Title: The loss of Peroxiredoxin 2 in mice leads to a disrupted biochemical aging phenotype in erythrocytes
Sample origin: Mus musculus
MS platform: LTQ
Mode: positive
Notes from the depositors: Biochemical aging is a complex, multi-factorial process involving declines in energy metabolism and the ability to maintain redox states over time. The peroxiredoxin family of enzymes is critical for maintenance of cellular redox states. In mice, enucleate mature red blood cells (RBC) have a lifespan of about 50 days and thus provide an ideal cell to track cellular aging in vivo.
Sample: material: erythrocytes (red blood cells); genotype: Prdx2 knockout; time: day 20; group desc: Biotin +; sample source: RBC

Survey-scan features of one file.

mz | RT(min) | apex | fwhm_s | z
800.6 | 5.91 | 6.9e4 | 4 | -
388.0 | 5.92 | 2.5e5 | 2 | 1
394.5 | 5.92 | 1.1e5 | 4 | -
180.3 | 5.93 | 6.2e4 | 6 | -
835.5 | 5.95 | 6.6e4 | 6 | -
784.5 | 5.95 | 1.9e5 | 4 | -
785.7 | 5.97 | 1.7e5 | 4 | -
384.2 | 5.97 | 9.7e4 | 2 | -
338.4 | 5.97 | 7.9e4 | 2 | 1
417.4 | 5.99 | 8.9e5 | 4 | 1
454.0 | 5.99 | 8.8e5 | 4 | -
426.1 | 5.99 | 9.9e4 | 3 | -
762.5 | 5.99 | 1.6e6 | 3 | 1
409.9 | 5.99 | 4.8e5 | 3 | -
802.5 | 5.99 | 2.8e5 | 4 | -
825.5 | 5.99 | 1.1e5 | 3 | -
395.1 | 6.00 | 2.3e7 | 3 | 1
811.0 | 6.00 | 8.3e6 | 3 | 1
807.8 | 6.00 | 2.8e6 | 3 | 1
412.0 | 6.00 | 1.4e6 | 5 | 1
826.5 | 6.00 | 2.0e5 | 3 | -
836.4 | 6.00 | 1.7e5 | 3 | 1
759.4 | 6.00 | 1.6e5 | 3 | 1
701.5 | 6.00 | 1.3e5 | 3 | 1
796.3 | 6.00 | 1.3e5 | 3 | 1
398.1 | 6.00 | 8.5e4 | 3 | -
820.2 | 6.00 | 7.6e4 | 2 | -
495.5 | 6.00 | 6.2e4 | 4 | -
805.2 | 6.01 | 3.1e7 | 3 | -
786.5 | 6.01 | 2.2e6 | 7 | 1
810.2 | 6.01 | 1.2e6 | 3 | -
455.0 | 6.01 | 2.6e5 | 4 | -
801.5 | 6.01 | 1.6e5 | 4 | -
856.1 | 6.01 | 6.1e4 | 3 | 1
411.4 | 6.02 | 3.3e6 | 3 | -
827.2 | 6.02 | 1.5e5 | 2 | -
453.4 | 6.02 | 2.6e5 | 3 | -
512.2 | 6.04 | 7.7e4 | 2 | 1
160.9 | 6.06 | 1.0e5 | 11 | 1
409.1 | 6.10 | 2.5e5 | 2 | -
454.1 | 6.12 | 2.1e5 | 4 | 1
398.1 | 6.13 | 7.2e4 | 2 | -
359.3 | 6.14 | 1.3e5 | 17 | -
526.2 | 6.14 | 7.8e4 | 2 | -
738.3 | 6.14 | 7.1e4 | 3 | 1
172.9 | 6.14 | 6.2e5 | 14 | -
174.9 | 6.14 | 3.6e5 | 13 | -
206.0 | 6.14 | 8.9e4 | 14 | -
177.0 | 6.15 | 2.4e5 | 14 | -
208.0 | 6.15 | 8.3e4 | 5 | -
811.4 | 6.16 | 8.2e4 | 10 | -
198.9 | 6.16 | 2.8e5 | 18 | -
830.4 | 6.16 | 8.4e4 | 4 | 1
804.7 | 6.16 | 8.2e4 | 8 | -
484.2 | 6.16 | 7.6e4 | 3 | 1
312.4 | 6.16 | 7.1e4 | 2 | -
788.5 | 6.17 | 6.2e5 | 5 | 1
208.7 | 6.17 | 1.8e5 | 11 | -
810.5 | 6.17 | 8.8e4 | 11 | -
180.1 | 6.18 | 2.1e5 | 10 | -
610.2 | 6.18 | 1.4e5 | 6 | 1
180.8 | 6.18 | 8.6e5 | 10 | -
148.9 | 6.18 | 4.3e5 | 10 | -
805.4 | 6.18 | 1.1e5 | 4 | -
408.5 | 6.19 | 6.2e4 | 3 | -
527.3 | 6.19 | 5.9e4 | 2 | -
401.4 | 6.20 | 1.7e5 | 2 | 1
829.4 | 6.20 | 1.7e5 | 4 | -
787.8 | 6.20 | 9.2e4 | 2 | -
407.5 | 6.20 | 8.6e4 | 7 | -
304.5 | 6.20 | 6.4e4 | 5 | -
194.8 | 6.20 | 2.5e5 | 11 | -
102.2 | 6.20 | 2.5e5 | 26 | -
411.2 | 6.20 | 1.9e5 | 2 | -
302.6 | 6.20 | 8.6e4 | 8 | -
186.2 | 6.20 | 8.1e4 | 6 | -
179.1 | 6.20 | 6.1e4 | 8 | -
666.2 | 6.21 | 3.6e5 | 2 | 1
338.3 | 6.21 | 9.4e4 | 4 | -
834.6 | 6.21 | 7.0e4 | 3 | 1
805.7 | 6.21 | 6.3e4 | 8 | -
391.0 | 6.22 | 1.8e5 | 12 | 1
307.0 | 6.22 | 6.7e4 | 12 | -
689.4 | 6.22 | 1.1e5 | 3 | 1
174.2 | 6.22 | 7.7e4 | 3 | -
423.1 | 6.23 | 3.0e5 | 4 | 1
858.6 | 6.23 | 9.9e4 | 3 | -
354.2 | 6.24 | 7.6e5 | 16 | -
828.9 | 6.24 | 2.0e5 | 3 | -
441.3 | 6.24 | 1.1e5 | 5 | 1
855.3 | 6.24 | 8.8e4 | 5 | -
853.8 | 6.24 | 3.7e5 | 4 | 1
859.1 | 6.24 | 1.6e5 | 2 | 1
830.5 | 6.24 | 1.2e5 | 4 | 1
422.4 | 6.24 | 7.5e4 | 5 | -
825.6 | 6.24 | 7.5e4 | 4 | -
477.9 | 6.24 | 6.8e4 | 5 | -
856.7 | 6.24 | 6.4e4 | 5 | -
419.0 | 6.25 | 1.8e6 | 4 | 1
435.2 | 6.25 | 3.1e5 | 2 | -
206.7 | 6.25 | 2.0e5 | 13 | -
857.5 | 6.25 | 6.4e4 | 4 | -
437.0 | 6.25 | 6.0e4 | 5 | -
853.0 | 6.26 | 4.1e5 | 2 | 1
434.3 | 6.26 | 1.4e5 | 4 | -
186.9 | 6.26 | 1.1e5 | 10 | -
155.1 | 6.26 | 8.1e4 | 11 | -
851.5 | 6.26 | 8.0e4 | 3 | -
433.3 | 6.26 | 6.8e4 | 6 | -
829.6 | 6.26 | 1.8e5 | 4 | -
468.0 | 6.26 | 9.3e4 | 2 | 1
650.2 | 6.26 | 8.3e4 | 4 | 1
436.7 | 6.26 | 7.1e4 | 6 | -
825.1 | 6.26 | 5.8e4 | 4 | -
806.4 | 6.27 | 1.7e5 | 2 | 1
200.9 | 6.27 | 1.3e5 | 18 | -
101.2 | 6.27 | 1.1e5 | 16 | -
636.2 | 6.27 | 1.1e5 | 4 | 1
164.9 | 6.28 | 3.3e5 | 5 | -
196.9 | 6.28 | 2.1e5 | 14 | -
764.3 | 6.28 | 1.4e5 | 3 | 1
167.0 | 6.28 | 1.4e5 | 34 | -
166.1 | 6.28 | 7.6e4 | 36 | -
433.6 | 6.28 | 7.1e4 | 2 | -
194.0 | 6.28 | 6.4e4 | 25 | -
176.1 | 6.28 | 8.9e4 | 14 | -
805.2 | 6.29 | 6.4e4 | 2 | -
204.7 | 6.30 | 3.1e5 | 14 | -
326.6 | 6.30 | 6.5e4 | 8 | -
200.1 | 6.30 | 7.2e4 | 25 | -
174.1 | 6.30 | 6.3e4 | 6 | -
203.1 | 6.31 | 8.0e4 | 12 | -
336.9 | 6.32 | 1.1e5 | 7 | -
411.3 | 6.32 | 1.5e5 | 6 | -
204.1 | 6.32 | 1.1e5 | 8 | -
246.0 | 6.33 | 1.6e5 | 3 | 1
229.1 | 6.33 | 8.7e4 | 4 | -
202.0 | 6.33 | 8.5e4 | 15 | -
324.3 | 6.34 | 1.8e5 | 11 | 1
172.1 | 6.34 | 7.6e4 | 5 | -
278.3 | 6.37 | 6.3e4 | 9 | -
198.1 | 6.38 | 1.6e5 | 16 | -
147.1 | 6.40 | 7.6e4 | 21 | -
135.2 | 6.41 | 1.8e5 | 15 | -
168.1 | 6.41 | 9.3e4 | 27 | -
152.1 | 6.41 | 8.9e4 | 24 | -
279.1 | 6.41 | 8.8e4 | 10 | -
150.1 | 6.41 | 8.0e4 | 23 | -
163.1 | 6.41 | 6.7e4 | 24 | -
234.1 | 6.41 | 6.4e4 | 18 | -
217.1 | 6.41 | 5.9e4 | 8 | -
151.1 | 6.42 | 2.2e5 | 21 | -
182.1 | 6.42 | 1.1e5 | 32 | -
185.1 | 6.42 | 8.3e4 | 22 | -
195.8 | 6.43 | 6.6e5 | 17 | -
164.0 | 6.43 | 1.5e5 | 22 | -
169.1 | 6.43 | 1.0e5 | 38 | -
369.3 | 6.43 | 6.7e4 | 16 | -
195.2 | 6.47 | 1.3e5 | 6 | -
209.8 | 6.51 | 9.6e4 | 28 | -
